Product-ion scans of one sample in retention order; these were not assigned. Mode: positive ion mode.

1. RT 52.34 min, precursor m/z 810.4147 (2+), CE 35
BIG PEAKS (>30%) | 679.9716, 736.4442
MID-SIZE PEAKS (10-30%) | 665.9642, 722.5554, 787.7997, 1164.4603, 1221.5187
SMALL PEAKS (<10%) | 308.1380, 679.3244, 681.0545, 727.3668, 727.9720, 788.4355, 792.7350, 793.4771, 801.6423, 994.4006, 1065.4702, 1066.5608, 1165.4828, 1222.6030, 1358.5308

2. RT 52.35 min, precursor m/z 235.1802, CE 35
BIG PEAKS (>30%) | 86.0070
SMALL PEAKS (<10%) | 86.9999

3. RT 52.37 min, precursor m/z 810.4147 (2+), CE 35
BIG PEAKS (>30%) | 679.9243, 736.4754
MID-SIZE PEAKS (10-30%) | 665.9796, 722.4905, 787.9992, 1065.4291, 1164.4143, 1221.4694
SMALL PEAKS (<10%) | 308.1054, 421.3114, 439.1626, 456.2604, 671.2997, 681.3901, 727.5800, 792.7665, 793.5002, 801.6009, 994.3797, 1066.5542, 1165.4613, 1222.5315

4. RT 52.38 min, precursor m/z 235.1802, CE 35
BIG PEAKS (>30%) | 86.0232
SMALL PEAKS (<10%) | 87.1199

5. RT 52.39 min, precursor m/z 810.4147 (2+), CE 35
BIG PEAKS (>30%) | 679.9286, 736.3287, 1164.4851
MID-SIZE PEAKS (10-30%) | 665.8948, 722.5382, 736.9728, 787.7446, 1065.4685, 1221.5107
SMALL PEAKS (<10%) | 308.2998, 666.5112, 671.2762, 727.6784, 788.3694, 792.7589, 793.5616, 801.6968, 994.3506, 1066.5078, 1136.5059, 1165.5194, 1222.5913

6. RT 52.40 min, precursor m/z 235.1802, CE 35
BIG PEAKS (>30%) | 86.0197
SMALL PEAKS (<10%) | 87.0045

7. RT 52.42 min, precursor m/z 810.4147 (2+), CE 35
BIG PEAKS (>30%) | 679.9885, 736.4512
MID-SIZE PEAKS (10-30%) | 665.9780, 722.4562, 787.9583, 1065.4625, 1164.4812, 1221.5350
SMALL PEAKS (<10%) | 308.2937, 538.3973, 555.2621, 671.2404, 679.3374, 727.7487, 792.7297, 793.3560, 801.6920, 994.4167, 1066.5679, 1136.3575, 1165.5789, 1222.5461

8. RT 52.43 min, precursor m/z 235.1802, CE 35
BIG PEAKS (>30%) | 86.0581
SMALL PEAKS (<10%) | 87.0049

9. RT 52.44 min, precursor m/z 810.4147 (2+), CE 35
BIG PEAKS (>30%) | 679.9624, 736.4446
MID-SIZE PEAKS (10-30%) | 665.9874, 722.3675, 787.8466, 1164.4473, 1221.4939
SMALL PEAKS (<10%) | 308.2877, 456.2253, 538.2133, 722.9885, 727.6581, 788.4683, 792.8376, 793.5031, 801.6465, 994.4683, 1065.3728, 1066.5603, 1165.5048, 1222.6514, 1358.4557

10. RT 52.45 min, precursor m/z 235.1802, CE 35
BIG PEAKS (>30%) | 85.9944
SMALL PEAKS (<10%) | 87.0387

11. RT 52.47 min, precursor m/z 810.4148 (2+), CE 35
BIG PEAKS (>30%) | 679.9476, 736.4587
MID-SIZE PEAKS (10-30%) | 665.8483, 722.5472, 787.8531, 1164.4174, 1221.5200
SMALL PEAKS (<10%) | 308.1917, 538.2789, 666.4849, 727.8469, 780.2071, 788.4579, 792.8207, 793.5989, 801.7780, 994.3553, 1065.3806, 1066.5094, 1165.5525, 1222.6187, 1358.5112

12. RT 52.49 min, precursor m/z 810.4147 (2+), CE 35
BIG PEAKS (>30%) | 679.9218, 736.4794
MID-SIZE PEAKS (10-30%) | 665.7894, 722.5550, 787.9647, 1164.4678, 1221.4402
SMALL PEAKS (<10%) | 308.2148, 456.2260, 538.2126, 666.4282, 671.0876, 727.5908, 735.8767, 780.1473, 793.1386, 801.5949, 994.3621, 1065.4425, 1066.4905, 1165.4529, 1222.4617

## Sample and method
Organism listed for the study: Cucurbita maxima
MS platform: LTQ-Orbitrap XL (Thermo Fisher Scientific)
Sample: tissue: fruit; isolate: KDRI2022_SE67_CM0001; treatment: raw; organism: Cucurbita maxima
Data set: LC-MS analysis of boiled squash
